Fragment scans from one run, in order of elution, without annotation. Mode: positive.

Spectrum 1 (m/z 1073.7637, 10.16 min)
**large** 195.036	1073.763
**small** 116.968	279.087	825.676	827.717	837.719	879.672	1014.643	1020.859	1056.961

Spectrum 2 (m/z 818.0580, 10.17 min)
**large** 495.478	518.528	520.539	521.465	545.448	547.495	551.494	551.511	573.489	575.505	577.516	760.582	782.705	799.655	799.684	800.777	800.806
**small** 184.070	184.077	185.077	339.294	519.428	519.460	520.558	521.444	523.460	547.474	579.536

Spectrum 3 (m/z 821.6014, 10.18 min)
**large** 521.453	522.456	523.468	524.470	547.467	548.470	549.483	550.485	575.499	576.501	578.518
**small** 211.206	237.222	239.238	263.237	264.241	265.253	285.243	313.275	519.434	520.442	552.505	577.515	603.532	604.535	786.698	804.710	819.104

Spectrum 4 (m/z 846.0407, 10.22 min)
**large** 547.469	549.484	573.483	575.499	601.515
**small** 135.117	237.222	239.236	245.225	263.236	265.252	311.257	313.272	319.260	337.273	523.468	545.454	551.500	571.652	577.513	578.514	603.527	811.704	829.721	844.029

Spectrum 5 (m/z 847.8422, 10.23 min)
**large** 547.468	548.471	549.482	550.485	573.482	574.485	575.497	576.500	601.515	602.518	830.724
**small** 237.221	239.237	245.227	263.237	264.241	311.258	313.273	314.277	524.469	551.499	552.505	577.515	578.517	603.529	604.534	812.714	845.036

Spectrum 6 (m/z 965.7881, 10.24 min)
**large** 429.371	965.791
**small** 59.063	111.092	165.092	430.378	445.363	446.365	487.424	488.431	503.419	504.426	623.473	625.510	627.541	877.730	880.730	962.695

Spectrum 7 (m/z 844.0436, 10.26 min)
**large** 509.453	523.463	535.469	537.486	544.538	546.563	549.482	563.493
**small** 252.273	495.429	521.460	521.470	523.440	523.486	535.442	544.570	549.452	551.526	563.517	573.498	575.508	576.485	577.503	591.522	598.602	785.591	826.776	826.820

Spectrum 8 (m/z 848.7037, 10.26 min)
**large** 549.481	550.489	551.493	552.504	553.508	573.485	574.488	575.492	576.504	577.506	831.731
**small** 239.236	261.222	262.225	263.236	313.274	314.278	524.472	547.468	548.474	578.521	579.524	601.515	602.520	603.524	605.537	813.715	846.031

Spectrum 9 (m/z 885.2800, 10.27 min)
**large** 563.501	564.506	580.825	581.830	866.826	885.284
**small** 264.268	287.240	313.274	537.479	551.509	575.507	576.501	585.483	586.493	586.579	587.502	588.504	599.498	611.502	612.499	612.882	613.890	625.515	867.725	867.806	867.846	868.753

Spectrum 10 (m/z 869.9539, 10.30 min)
**large** 250.257	524.465	524.488	525.467	551.487	552.516	553.534	554.507	570.554	572.474	572.564	572.590	573.486	574.486	575.502	581.550	582.537	596.476	597.493	598.601	811.623	811.664	852.688	852.745	852.806	853.681	855.743	867.044

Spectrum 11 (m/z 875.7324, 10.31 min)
**large** 575.494	576.501	577.508	578.513	579.523	580.525	600.504	601.507	602.512	858.749
**small** 59.064	261.221	262.224	263.231	264.241	313.273	314.278	550.488	551.493	552.497	573.481	574.488	599.500	603.523	604.526	840.735	857.752	872.963

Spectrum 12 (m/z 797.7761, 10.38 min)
**large** 523.470	524.473	551.501	552.504
**small** 211.206	239.237	495.438	496.442	522.795	579.529	580.535	795.188

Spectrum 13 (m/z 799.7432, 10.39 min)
**large** 524.471	525.475	526.479	799.743
**small** 211.208	239.239	240.242	411.047	412.053	495.430	495.444	496.435	497.449	498.443	498.461	523.466	551.497	552.503	553.507	554.512	580.539	581.552	582.539	582.556	797.211	797.252

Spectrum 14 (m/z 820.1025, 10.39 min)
**large** 520.541	521.460	523.469	547.465	549.489	575.492	801.678
**small** 211.201	263.231	518.525	521.503	523.449	524.470	547.513	549.456	549.523	574.486	575.523	577.511	577.541	603.549	802.763	802.799	802.813	803.682

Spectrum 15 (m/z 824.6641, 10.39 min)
**large** 524.474	525.477	549.486	550.488	551.492	552.504	553.508	578.520	579.523
**small** 211.206	239.238	240.240	265.253	266.257	314.276	521.454	522.458	523.470	577.516	581.538	607.554	807.722	822.110

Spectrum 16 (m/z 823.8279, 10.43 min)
**large** 523.470	524.474	549.486	550.488	552.504	578.520
**small** 239.237	313.275	521.451	522.458	551.501	577.517	579.531	580.533	606.551	806.725	821.114

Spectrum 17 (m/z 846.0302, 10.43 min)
**large** 524.470	549.481	550.492	552.501	578.524
**small** 211.203	521.451	522.445	523.454	523.474	524.498	546.548	547.471	548.515	551.499	573.464	573.485	573.500	575.502	575.524	577.516	577.539	579.524	599.509	600.506	601.521	787.600	828.832

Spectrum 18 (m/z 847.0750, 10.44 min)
**large** 547.468	549.484	573.480	575.502	601.513
**small** 109.102	237.217	239.238	313.270	337.279	548.498	550.498	551.500	552.497	574.486	576.499	576.520	577.500	577.527	579.527	590.573	603.541	811.714	829.681	829.725	829.754

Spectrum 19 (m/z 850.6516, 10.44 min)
**large** 550.489	551.494	552.504	553.507	575.500	576.503	577.506	578.519	579.523
**small** 239.237	240.241	263.237	264.241	265.249	313.274	314.277	548.473	549.485	574.666	603.529	604.536	605.537	815.727	833.746	848.044

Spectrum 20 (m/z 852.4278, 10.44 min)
**large** 551.495	552.496	553.502	554.512	576.501	577.507	578.510	579.513
**small** 239.235	240.240	264.240	265.243	266.257	548.469	549.486	550.490	552.643	555.516	575.502	579.658	580.525	581.526	604.523	605.538	606.555	835.746	850.036	850.776

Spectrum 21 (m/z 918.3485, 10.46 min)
**large** 612.883	613.887	614.896	918.341
**small** 611.918	615.514	615.893	915.391

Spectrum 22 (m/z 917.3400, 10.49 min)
**large** 612.882	613.889	917.337
**small** 610.904	611.878	614.894	615.896	914.393

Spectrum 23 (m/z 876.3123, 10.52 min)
**large** 575.500	576.503	577.511	578.517	579.523	601.515	602.518	603.523
**small** 263.237	264.240	265.251	313.272	314.277	339.289	551.499	552.503	553.502	573.482	574.488	580.533	581.538	604.534	605.536	840.740	841.746	858.756	859.760	873.974

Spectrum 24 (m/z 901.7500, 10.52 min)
**large** 577.515	578.518	599.500	600.503	601.513	602.516	603.529	604.532	627.532	628.534	884.768
**small** 263.237	264.240	265.253	289.253	290.256	337.273	339.289	340.293	551.500	552.502	575.500	576.503	605.550	606.547	630.549	866.762	898.911

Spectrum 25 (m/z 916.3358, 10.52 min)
**large** 611.875	612.883	613.888	916.331
**small** 59.064	578.523	600.501	601.512	602.515	603.528	604.529	609.891	610.870	614.889	628.534	913.403

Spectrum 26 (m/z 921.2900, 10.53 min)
**large** 614.893	615.895	616.896
**small** 563.500	611.878	612.886	613.885	617.906	902.900

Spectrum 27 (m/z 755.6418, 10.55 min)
**large** 59.064
**small** 453.398	481.457	496.454	510.444	524.486	538.540	738.638

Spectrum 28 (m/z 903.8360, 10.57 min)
**large** 578.517	579.522	580.527	601.513	602.514	603.525	604.529	605.539	606.545	629.538	630.543	886.779
**small** 59.063	551.500	553.504	554.512	573.482	574.479	577.515	599.502	600.506	607.557	608.557	627.530	628.533	868.763	885.873	900.907

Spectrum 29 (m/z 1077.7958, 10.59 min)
**large** 195.036	883.756	1077.793
**small** 116.967	134.978	184.073	217.018	469.321	577.518	850.797	851.797	855.701	855.741	855.773	855.825	881.753	882.736	882.765	932.797	1017.741	1017.784

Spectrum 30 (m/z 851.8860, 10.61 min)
**large** 551.498	552.501	577.513	578.516
**small** 95.088	123.118	239.237	240.241	247.243	265.253	266.257	313.275	314.278	339.291	549.485	550.488	575.673	576.671	579.530	579.752	579.889	580.095	580.281	580.529	605.547	606.551	834.758	849.056

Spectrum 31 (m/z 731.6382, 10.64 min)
**large** 731.632
**small** 59.063	177.104	184.078	237.085

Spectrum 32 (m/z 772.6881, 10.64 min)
**large** 100.114	772.684
**small** 55.062	83.088	83.105	184.070	184.080	343.195	344.196	344.221	369.356	370.340	370.366

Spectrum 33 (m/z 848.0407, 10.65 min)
**large** 549.490	550.490	573.483	574.485	575.497	576.504	577.514	830.726
**small** 313.284	547.456	547.483	548.455	548.481	548.535	549.461	549.525	551.496	551.518	552.498	573.509	574.578	574.608	576.534	577.531	601.521	602.513	602.540	812.713

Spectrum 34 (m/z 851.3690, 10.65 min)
**large** 551.499	552.501	577.514	578.517
**small** 239.237	240.240	265.252	313.273	549.485	550.488	575.667	576.669	579.531	580.533	605.546	606.549	833.752	834.755	849.051

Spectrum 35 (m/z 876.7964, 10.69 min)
**large** 575.498	577.512	579.526	603.528	876.790
**small** 135.118	239.238	247.244	263.237	265.253	313.274	339.289	341.304	549.483	551.500	578.526	578.794	578.885	579.089	579.279	601.604	604.564	604.793	605.141	605.541	841.757	859.770	873.987

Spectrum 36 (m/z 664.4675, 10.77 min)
**large** 369.352
**small** 135.116	147.117	161.144	179.182	189.167	217.196	219.204	233.216	259.242	299.288	365.315	367.334	368.174	369.319	369.407	383.138	440.210	496.262	496.298	607.400	608.391	629.548	646.648	664.462

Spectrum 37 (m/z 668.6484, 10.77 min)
**large** 369.352	370.355	371.359
**small** 135.117	136.122	147.118	148.121	149.133	161.133	162.136	175.149	176.152	189.164	190.167	203.180	204.183	215.180	216.184	233.225	234.230	243.211	244.214	245.221	258.230	259.238	260.246	288.277	369.175

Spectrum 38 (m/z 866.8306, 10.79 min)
**large** 551.498	566.514	567.523	578.521	579.523	592.535	593.543
**small** 537.486	552.502	553.509	563.504	564.503	565.512	577.519	580.528	581.539	591.531	594.554	606.549	607.555	621.577	849.773	864.042

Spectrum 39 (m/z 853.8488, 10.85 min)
**large** 551.499	552.502	579.530	580.533
**small** 239.238	240.241	267.269	313.274	524.474	550.735	577.673	578.678	582.111	607.563	608.565	851.064

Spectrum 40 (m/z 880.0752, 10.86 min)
**large** 577.513	578.517	579.528	580.531	605.544	606.548
**small** 239.238	240.241	247.243	265.253	266.256	267.269	268.272	313.274	314.277	339.288	341.305	342.308	550.486	551.500	552.504	576.668	581.541	604.609	607.567	608.562	862.787	876.997

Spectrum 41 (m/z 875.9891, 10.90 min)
**large** 575.497	576.505	577.514	578.520	601.515	602.518
**small** 263.237	313.271	574.494	574.595	602.621	603.531	604.533	840.746	858.752	872.973

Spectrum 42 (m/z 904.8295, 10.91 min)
**large** 577.516	603.529	605.544	607.559	631.562	904.821
**small** 247.243	263.239	265.254	267.270	339.290	341.305	549.486	551.502	575.501	579.532	601.602	604.555	605.142	606.586	606.817	606.954	607.160	607.354	633.579	869.787	887.801	901.924

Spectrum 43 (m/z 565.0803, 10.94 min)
**large** 195.037	371.054
**small** 116.971	159.017	252.954	268.946	294.999	310.994	329.008	353.041	565.081

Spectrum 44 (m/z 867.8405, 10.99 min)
**large** 565.517	566.518	579.532	580.533	593.549	594.550
**small** 538.488	551.499	552.506	607.559	608.564	622.583	865.026

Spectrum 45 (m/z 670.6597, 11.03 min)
**large** 369.351	370.355	371.358
**small** 135.118	147.118	148.121	161.133	162.135	175.148	176.151	234.228	243.210	244.214	258.231	259.239	260.248	287.277	288.276

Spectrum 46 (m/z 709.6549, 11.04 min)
**large** 59.063	709.656
**small** 89.062	133.089	165.090	195.028	195.035	195.041	369.340	410.395	441.258	593.488	594.547	649.575	691.656	692.431	700.921	701.420

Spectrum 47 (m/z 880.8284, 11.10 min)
**large** 579.529	607.560	880.821
**small** 239.237	267.269	341.304	523.469	551.501	577.677	578.520	580.543	580.766	581.108	581.532	605.617	606.550	635.592	877.995

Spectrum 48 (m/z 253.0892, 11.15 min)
**large** 59.064	116.969	195.037
**small** 88.938	114.954	134.979	150.959	152.989	193.003	253.090

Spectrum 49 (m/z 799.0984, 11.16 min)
**large** 217.018	411.046	605.066
**small** 393.034	587.054	781.100	799.100

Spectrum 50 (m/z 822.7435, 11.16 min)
**large** 549.483	822.748
**small** 369.358	521.455	523.471	524.462	525.469	547.726	550.483	551.498	563.501	565.560	577.512	805.684	805.733	805.801

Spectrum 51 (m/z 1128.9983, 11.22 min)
**large** 1129.004
**small** 415.358	431.355	520.335	547.465	549.485	551.487	551.508	573.488	575.499	577.512	599.494	601.520	603.531	605.536	827.696	829.722	831.739	831.780	833.781	855.740	857.728	857.764	883.778	1111.946	1111.979	1112.018

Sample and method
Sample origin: Homo sapiens
Run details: time: baseline before first ECT; method: QTOF positive mode; treatment: electroconvulsive therapy; clinical group: treatment-resistant depression; material: blood plasma
Data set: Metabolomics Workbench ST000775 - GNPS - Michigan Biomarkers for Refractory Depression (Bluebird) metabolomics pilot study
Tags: Metabolomics Workbench, ST000775, MS analysis
